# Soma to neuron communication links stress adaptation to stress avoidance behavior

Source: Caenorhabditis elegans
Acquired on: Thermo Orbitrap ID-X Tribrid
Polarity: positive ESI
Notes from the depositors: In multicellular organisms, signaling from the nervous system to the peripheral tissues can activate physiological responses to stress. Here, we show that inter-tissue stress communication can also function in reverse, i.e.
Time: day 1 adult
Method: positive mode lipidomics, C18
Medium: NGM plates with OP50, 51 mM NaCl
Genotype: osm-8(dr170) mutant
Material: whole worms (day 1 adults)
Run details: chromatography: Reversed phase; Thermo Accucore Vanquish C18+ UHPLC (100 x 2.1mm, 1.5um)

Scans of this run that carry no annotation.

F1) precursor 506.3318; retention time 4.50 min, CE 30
73.884/0.316 82.971/0.291 88.112/1.000 90.939/0.298 219.168/0.319 403.205/0.315

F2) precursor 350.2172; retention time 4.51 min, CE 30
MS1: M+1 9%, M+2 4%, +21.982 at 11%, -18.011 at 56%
90.997/1.000 111.081/0.979 261.794/0.855 308.934/0.913

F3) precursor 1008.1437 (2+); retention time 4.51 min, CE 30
166.159/0.173 202.107/0.274 216.123/0.545 285.180/0.183 298.200/0.176 385.271/0.178 499.300/0.156 760.006/0.129 901.582/0.133 1008.147/1.000

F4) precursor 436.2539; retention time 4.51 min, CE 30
57.070/0.430 99.044/0.430 149.023/1.000 203.936/0.320

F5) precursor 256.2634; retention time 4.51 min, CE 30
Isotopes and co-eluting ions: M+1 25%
51.926/0.104 111.044/0.125 193.122/0.122 256.263/1.000

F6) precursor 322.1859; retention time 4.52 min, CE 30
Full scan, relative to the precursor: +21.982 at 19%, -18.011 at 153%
60.053/0.789 78.585/0.896 102.697/0.875 182.883/1.000

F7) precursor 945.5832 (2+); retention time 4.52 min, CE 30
216.123/0.205 232.100/0.150 283.261/0.151 405.290/0.166 838.524/0.157 902.383/0.139 945.581/1.000 1026.621/0.198

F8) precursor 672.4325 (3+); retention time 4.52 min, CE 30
202.107/0.294 216.123/0.462 375.766/0.140 476.317/0.144 533.335/0.156 601.061/0.117 672.432/1.000 859.550/0.129 868.553/0.116 916.566/0.129

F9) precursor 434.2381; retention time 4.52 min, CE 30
74.096/0.589 88.112/1.000 132.845/0.287 271.732/0.353 388.656/0.391

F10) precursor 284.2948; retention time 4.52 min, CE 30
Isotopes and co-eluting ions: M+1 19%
59.987/0.078 60.743/0.096 64.755/0.089 68.084/0.081 88.653/0.082 284.295/1.000

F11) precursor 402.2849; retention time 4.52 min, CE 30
59.060/0.506 88.112/1.000 102.128/0.303 104.114/0.267 128.925/0.325 384.111/0.318

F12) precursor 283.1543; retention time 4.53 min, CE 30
59.628/0.824 70.475/0.814 88.396/1.000

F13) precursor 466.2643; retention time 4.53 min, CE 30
155.010/0.084 294.315/1.000 312.326/0.397 392.292/0.104 448.319/0.188

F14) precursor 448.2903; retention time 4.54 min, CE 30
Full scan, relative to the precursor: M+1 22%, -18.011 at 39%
50.574/0.196 56.882/0.199 88.112/1.000 140.318/0.214 162.756/0.202 294.317/0.205 298.662/0.184

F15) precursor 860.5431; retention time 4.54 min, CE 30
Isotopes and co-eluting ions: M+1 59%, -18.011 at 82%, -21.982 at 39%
184.073/1.000 185.077/0.032

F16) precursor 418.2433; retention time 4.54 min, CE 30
74.097/0.377 88.112/1.000 97.064/0.417 102.128/0.502 144.141/0.367 381.834/0.339

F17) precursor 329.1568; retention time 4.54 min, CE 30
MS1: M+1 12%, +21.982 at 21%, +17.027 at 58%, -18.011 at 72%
59.060/0.855 255.120/1.000 276.275/0.792 304.925/0.730 329.155/0.855

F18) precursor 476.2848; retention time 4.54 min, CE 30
71.075/0.491 88.112/1.000 107.086/0.501 175.926/0.431 316.840/0.502

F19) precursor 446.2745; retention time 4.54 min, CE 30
57.070/0.259 88.112/1.000 102.127/0.395 300.277/0.334

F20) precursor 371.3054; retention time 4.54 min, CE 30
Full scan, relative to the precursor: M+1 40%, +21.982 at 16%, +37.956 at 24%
55.025/0.050 59.061/0.062 84.878/0.051 129.055/0.052 371.305/1.000

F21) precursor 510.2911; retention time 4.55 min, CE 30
88.112/0.996 89.060/1.000 117.135/0.478 146.030/0.505 210.867/0.497 303.218/0.506 455.884/0.490

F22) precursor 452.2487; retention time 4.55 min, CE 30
56.017/0.561 75.020/0.532 89.060/0.834 120.057/0.711 123.117/0.707 133.086/1.000 239.148/0.813 298.974/0.596 364.368/0.655

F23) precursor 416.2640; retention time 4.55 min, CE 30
59.060/0.379 75.999/0.302 88.112/1.000 109.102/0.371 119.085/0.671 157.049/0.445 195.207/0.336 408.234/0.333

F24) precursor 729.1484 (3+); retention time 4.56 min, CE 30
184.073/0.546 184.169/0.162 202.107/0.203 476.317/0.172 476.815/0.126 517.357/0.151 617.907/0.124 729.149/1.000 868.558/0.133 1001.647/0.141

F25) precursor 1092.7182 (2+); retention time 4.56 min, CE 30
166.159/0.121 184.169/0.409 202.108/0.144 385.269/0.201 668.446/0.117 942.122/0.123 942.628/0.131 1092.729/1.000 1719.082/0.125 2002.269/0.130

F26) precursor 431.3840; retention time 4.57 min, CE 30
57.295/0.535 88.112/1.000 90.457/0.567 90.790/0.634 120.264/0.517 145.135/0.555

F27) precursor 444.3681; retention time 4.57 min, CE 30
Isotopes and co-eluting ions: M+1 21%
59.060/0.753 88.112/1.000 124.305/0.359 221.615/0.380 434.291/0.370

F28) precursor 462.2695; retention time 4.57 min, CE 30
88.112/1.000 102.128/0.523 123.081/0.390 214.962/0.367

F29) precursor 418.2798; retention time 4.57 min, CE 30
59.060/0.424 74.096/0.319 88.112/1.000 97.065/0.362 133.145/0.297 275.950/0.264 362.190/0.355

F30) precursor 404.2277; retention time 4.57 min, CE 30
50.772/0.314 88.112/1.000 88.165/0.281 123.610/0.326 130.518/0.265 202.108/0.446

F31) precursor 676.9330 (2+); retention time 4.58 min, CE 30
166.158/0.209 184.073/0.195 202.108/0.097 367.260/0.139 658.945/1.000 659.446/0.791 659.945/0.091 1133.729/0.126 1151.736/0.215 1152.747/0.096

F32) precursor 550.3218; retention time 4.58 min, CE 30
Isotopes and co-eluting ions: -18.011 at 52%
60.333/0.903 86.139/0.771 88.112/0.932 94.207/0.937 125.059/1.000 157.312/0.888 450.082/0.863

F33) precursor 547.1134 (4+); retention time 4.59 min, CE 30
202.107/0.304 284.684/0.324 334.728/0.488 335.231/0.192 476.319/0.190 485.287/0.163 547.114/1.000 585.376/0.225 668.099/0.260 718.463/0.184

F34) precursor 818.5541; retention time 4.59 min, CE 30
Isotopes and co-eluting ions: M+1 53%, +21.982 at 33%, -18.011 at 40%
184.073/1.000

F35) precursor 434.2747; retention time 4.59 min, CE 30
88.112/1.000 97.065/0.466 250.931/0.491 346.769/0.438

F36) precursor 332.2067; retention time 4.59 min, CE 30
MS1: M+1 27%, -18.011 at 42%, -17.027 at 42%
83.086/0.617 83.115/0.576 88.112/0.788 169.085/1.000

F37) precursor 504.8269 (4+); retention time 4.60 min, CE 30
202.107/0.835 216.124/0.730 284.684/0.393 334.727/0.691 391.745/0.465 451.045/0.424 504.829/1.000 573.704/0.305 585.374/0.329 633.385/0.357

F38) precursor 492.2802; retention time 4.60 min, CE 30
59.060/0.504 88.112/0.632 99.044/0.564 102.128/1.000 147.980/0.417

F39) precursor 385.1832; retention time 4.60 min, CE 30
57.955/0.305 66.099/0.344 88.112/0.431 97.065/0.486 109.064/0.459 274.788/0.304 339.232/1.000 367.226/0.880

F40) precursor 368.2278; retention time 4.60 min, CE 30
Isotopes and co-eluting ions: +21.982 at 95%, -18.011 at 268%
91.117/0.483 112.117/0.479 138.933/0.547 182.047/0.457 301.111/0.570 308.296/0.624 340.234/1.000

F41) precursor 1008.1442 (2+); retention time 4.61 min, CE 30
166.159/0.234 184.169/0.165 202.107/0.279 216.123/0.662 285.181/0.214 298.201/0.188 385.269/0.186 499.301/0.148 1008.145/1.000 1719.087/0.123

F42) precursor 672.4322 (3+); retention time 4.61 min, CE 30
202.107/0.460 216.123/0.690 284.185/0.187 285.182/0.198 476.318/0.222 485.285/0.231 533.335/0.163 601.057/0.223 672.433/1.000 868.548/0.199

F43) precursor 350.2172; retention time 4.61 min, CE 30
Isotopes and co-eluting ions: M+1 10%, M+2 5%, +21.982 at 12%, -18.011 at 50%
55.788/1.000 200.299/0.828 208.375/0.793 245.470/0.813

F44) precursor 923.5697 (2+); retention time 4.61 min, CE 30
166.159/0.263 202.107/0.266 216.123/1.000 285.181/0.281 298.201/0.383 391.744/0.183 499.300/0.218 675.424/0.177 923.572/0.737 1549.950/0.217

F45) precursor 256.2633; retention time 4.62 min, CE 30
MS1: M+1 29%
53.802/0.079 72.752/0.096 76.321/0.087 151.786/0.112 233.246/0.087 256.262/1.000

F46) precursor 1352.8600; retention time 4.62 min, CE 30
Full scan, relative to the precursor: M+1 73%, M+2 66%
166.160/0.189 385.271/0.046 467.351/0.056 479.060/0.040 1161.010/0.041 1316.882/1.000 1317.276/0.082 1317.868/0.202

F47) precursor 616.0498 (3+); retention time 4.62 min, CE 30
202.108/0.325 216.123/1.000 284.683/0.319 285.184/0.188 391.744/0.285 485.286/0.269 544.678/0.173 545.014/0.262 545.349/0.173 616.058/0.400

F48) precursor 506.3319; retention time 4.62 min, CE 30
88.112/1.000 103.847/0.360 113.060/0.452 179.880/0.357 383.093/0.333 448.325/0.408 452.554/0.398

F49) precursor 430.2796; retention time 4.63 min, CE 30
88.112/1.000 93.601/0.356 102.128/0.478

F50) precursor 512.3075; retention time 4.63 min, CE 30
59.061/0.414 88.112/1.000 133.086/0.851 141.062/0.395 242.265/0.409 327.204/0.423 451.256/0.625

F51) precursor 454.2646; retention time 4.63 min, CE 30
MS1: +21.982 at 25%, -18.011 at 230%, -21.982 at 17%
121.088/0.753 160.892/0.764 182.322/1.000

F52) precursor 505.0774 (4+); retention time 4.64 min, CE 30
202.108/0.708 216.123/0.457 284.186/0.394 284.685/0.669 285.186/0.446 334.729/0.648 451.297/0.349 485.286/0.552 505.080/1.000 633.379/0.390

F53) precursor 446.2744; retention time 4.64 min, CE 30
72.944/0.310 88.112/1.000 102.127/0.303 429.029/0.302

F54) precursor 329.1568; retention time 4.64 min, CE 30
81.584/0.763 83.544/0.777 93.838/0.812 127.471/1.000 139.543/0.959 197.081/0.951 209.355/0.941 270.507/0.862 285.067/0.910

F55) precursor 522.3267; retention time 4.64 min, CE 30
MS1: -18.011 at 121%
88.112/1.000 93.904/0.427 97.064/0.439 116.943/0.379 259.897/0.388

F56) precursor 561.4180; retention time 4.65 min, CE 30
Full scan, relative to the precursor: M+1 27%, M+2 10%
88.112/1.000 203.776/0.044 266.824/0.040 314.966/0.051

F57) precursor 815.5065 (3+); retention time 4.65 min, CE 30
184.073/1.000 185.077/0.111 202.107/0.210 216.122/0.404 284.184/0.093 485.285/0.094 743.808/0.084 815.506/0.724 1130.677/0.078 1131.170/0.093

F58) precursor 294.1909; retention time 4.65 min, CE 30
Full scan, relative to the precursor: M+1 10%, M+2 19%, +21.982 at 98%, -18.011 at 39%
79.251/1.000 101.447/0.942 109.172/0.974 128.202/0.837 205.089/0.820

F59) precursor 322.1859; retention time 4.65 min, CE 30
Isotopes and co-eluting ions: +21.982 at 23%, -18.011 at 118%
51.713/0.898 55.458/0.958 56.156/0.720 86.816/0.754 93.243/0.755 101.512/0.886 114.796/0.783 154.825/1.000 314.175/0.813

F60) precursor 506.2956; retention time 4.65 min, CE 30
59.061/0.346 72.945/0.399 74.096/0.446 88.112/1.000

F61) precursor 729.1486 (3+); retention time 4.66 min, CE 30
184.073/0.139 184.170/0.171 202.107/0.172 375.766/0.134 476.317/0.207 617.906/0.149 628.415/0.134 729.149/1.000 868.554/0.151 1151.731/0.148

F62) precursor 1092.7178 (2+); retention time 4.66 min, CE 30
166.159/0.143 184.170/0.528 202.107/0.118 285.180/0.170 385.270/0.223 467.351/0.120 901.093/0.170 942.626/0.164 1092.726/1.000 1719.056/0.124

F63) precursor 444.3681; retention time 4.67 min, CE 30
58.028/0.271 59.060/1.000 88.112/0.673 102.128/0.449 105.060/0.292 284.965/0.300 344.316/0.792

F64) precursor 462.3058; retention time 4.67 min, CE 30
59.060/0.348 88.112/1.000 97.064/0.351 99.044/0.373 102.128/0.469 113.874/0.328 123.080/0.453 123.116/0.324 193.158/0.324 248.314/0.303

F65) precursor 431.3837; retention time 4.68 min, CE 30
59.060/0.603 68.951/0.519 88.112/1.000 133.067/0.503 159.065/0.572 213.183/0.509 393.347/0.497

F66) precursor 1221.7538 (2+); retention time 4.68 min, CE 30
184.170/0.417 202.108/0.374 216.123/0.667 285.182/0.266 298.202/0.501 385.271/0.316 485.290/0.196 1014.650/0.189 1221.757/1.000 1223.260/0.185

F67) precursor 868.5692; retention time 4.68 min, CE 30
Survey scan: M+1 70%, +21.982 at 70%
100.024/0.031 104.107/0.033 184.052/0.047 184.073/1.000 185.077/0.036

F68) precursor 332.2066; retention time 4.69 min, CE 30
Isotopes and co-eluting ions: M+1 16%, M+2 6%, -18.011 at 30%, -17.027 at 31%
88.112/1.000 156.317/0.642 207.056/0.641

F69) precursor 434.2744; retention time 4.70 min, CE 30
59.060/0.410 74.096/0.344 88.112/1.000 99.043/0.384 310.970/0.279

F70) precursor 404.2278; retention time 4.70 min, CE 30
88.112/1.000 97.064/0.375 99.044/0.339 123.081/0.383 123.117/0.444 143.094/0.322

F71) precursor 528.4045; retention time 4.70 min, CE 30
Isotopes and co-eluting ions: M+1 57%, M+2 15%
59.060/0.303 67.452/0.228 88.112/1.000 252.454/0.216 270.629/0.202

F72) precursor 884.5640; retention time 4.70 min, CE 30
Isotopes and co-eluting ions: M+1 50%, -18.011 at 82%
119.085/1.000 184.073/0.726 377.056/0.072 571.164/0.196 611.198/0.069 649.211/0.309 689.242/0.451 729.273/0.123 767.288/0.438 807.319/0.376

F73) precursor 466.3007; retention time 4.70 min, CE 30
59.973/0.882 88.112/1.000 121.120/0.835 156.115/0.979 265.096/0.930

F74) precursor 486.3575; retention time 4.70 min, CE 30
63.912/0.507 88.112/1.000 183.166/0.604 355.337/0.561 367.228/0.840

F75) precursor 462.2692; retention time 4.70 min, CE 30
88.112/1.000 97.064/0.373 99.044/0.338 102.127/0.286 123.117/0.434 202.107/0.428 446.339/0.305

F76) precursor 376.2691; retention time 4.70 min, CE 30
59.060/0.487 88.112/1.000 111.044/0.396 127.146/0.329 137.060/0.334 204.053/0.359 206.189/0.414 259.876/0.387 312.802/0.353

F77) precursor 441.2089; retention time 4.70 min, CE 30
57.109/1.000 70.396/0.878 83.347/0.777 93.230/0.790 148.888/0.814 159.287/0.833 268.079/0.904 294.335/0.789 327.448/0.832

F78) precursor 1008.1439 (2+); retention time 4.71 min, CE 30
166.159/0.246 184.169/0.511 202.107/0.246 216.123/0.569 285.181/0.239 298.201/0.198 385.270/0.152 499.300/0.136 858.050/0.127 1008.146/1.000

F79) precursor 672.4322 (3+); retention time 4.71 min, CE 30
184.169/0.230 202.107/0.416 216.123/0.545 476.317/0.358 485.286/0.238 533.332/0.244 601.058/0.235 672.434/1.000 860.049/0.212 868.557/0.209

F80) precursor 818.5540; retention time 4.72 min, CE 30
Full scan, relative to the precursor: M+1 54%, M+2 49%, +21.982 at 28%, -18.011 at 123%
86.096/0.034 184.073/1.000

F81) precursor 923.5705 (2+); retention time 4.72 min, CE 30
166.159/0.189 202.107/0.266 216.123/1.000 285.182/0.268 298.201/0.286 391.744/0.176 485.287/0.160 499.303/0.256 533.331/0.176 923.572/0.651

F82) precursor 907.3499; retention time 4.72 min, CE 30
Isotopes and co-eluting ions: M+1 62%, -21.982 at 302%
184.073/0.258 306.979/0.047 328.677/0.039 560.884/0.046 643.019/0.042 907.348/1.000

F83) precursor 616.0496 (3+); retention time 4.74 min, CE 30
202.107/0.410 216.123/1.000 284.684/0.263 391.743/0.450 485.287/0.237 533.334/0.233 544.677/0.391 545.008/0.334 616.052/0.707 699.409/0.305

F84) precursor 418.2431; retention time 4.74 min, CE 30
88.112/1.000 123.080/0.522 175.805/0.373 197.826/0.333 252.029/0.359 289.085/0.375

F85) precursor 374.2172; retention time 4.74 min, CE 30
53.936/0.369 88.112/1.000 250.797/0.378 367.949/0.373

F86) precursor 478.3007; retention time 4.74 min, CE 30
59.060/0.044 75.019/0.041 88.112/1.000 95.086/0.046 99.043/0.042 153.859/0.039 228.819/0.038

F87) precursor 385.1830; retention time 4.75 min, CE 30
54.077/0.547 85.040/0.557 88.112/1.000 97.065/0.929 109.065/0.698 123.080/0.652 137.056/0.636 168.824/0.601 367.229/0.567 374.700/0.555

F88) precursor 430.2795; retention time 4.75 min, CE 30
61.807/0.248 88.112/1.000 98.929/0.246 112.434/0.243

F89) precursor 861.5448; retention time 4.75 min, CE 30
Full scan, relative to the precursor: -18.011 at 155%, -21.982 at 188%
184.073/1.000 185.077/0.035

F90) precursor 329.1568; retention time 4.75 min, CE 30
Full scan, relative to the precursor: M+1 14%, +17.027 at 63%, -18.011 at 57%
97.065/0.900 181.084/0.764 255.120/1.000 278.868/0.748

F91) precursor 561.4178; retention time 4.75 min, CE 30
88.112/1.000 265.969/0.425 354.189/0.395

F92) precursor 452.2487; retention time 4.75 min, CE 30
89.059/0.969 92.064/0.998 97.065/0.857 141.155/0.977 202.106/1.000 207.019/0.956

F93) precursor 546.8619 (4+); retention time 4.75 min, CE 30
184.169/0.229 202.108/0.340 284.187/0.286 284.684/0.273 334.729/0.730 506.665/0.241 507.004/0.323 546.862/1.000 717.961/0.352 718.464/0.219

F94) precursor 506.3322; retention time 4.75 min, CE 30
64.070/0.324 88.112/1.000 97.065/0.382 102.127/0.311 474.128/0.295

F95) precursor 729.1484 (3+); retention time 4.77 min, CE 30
184.073/0.208 184.169/0.277 202.107/0.145 375.768/0.174 476.317/0.284 476.818/0.161 618.404/0.134 695.787/0.157 729.149/1.000 868.550/0.167

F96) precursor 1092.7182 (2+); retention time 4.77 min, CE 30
166.158/0.187 184.169/0.874 202.108/0.162 285.182/0.234 385.269/0.247 942.622/0.269 943.124/0.172 1043.176/0.160 1092.731/1.000 2002.291/0.165

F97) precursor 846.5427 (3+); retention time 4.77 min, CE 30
184.073/1.000 202.107/0.170 216.124/0.202 285.182/0.080 312.715/0.102 341.243/0.077 485.286/0.069 768.475/0.063 846.553/0.317 850.540/0.061

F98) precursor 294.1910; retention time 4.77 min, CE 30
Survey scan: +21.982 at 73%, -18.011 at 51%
63.145/0.907 123.081/1.000 153.985/0.916

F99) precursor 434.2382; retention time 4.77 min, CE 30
59.060/0.504 67.959/0.364 74.096/0.373 88.112/1.000 181.216/0.375

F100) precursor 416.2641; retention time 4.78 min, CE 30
70.054/0.435 72.063/0.521 88.112/1.000 102.127/0.563 161.131/0.481 182.210/0.462 286.011/0.457
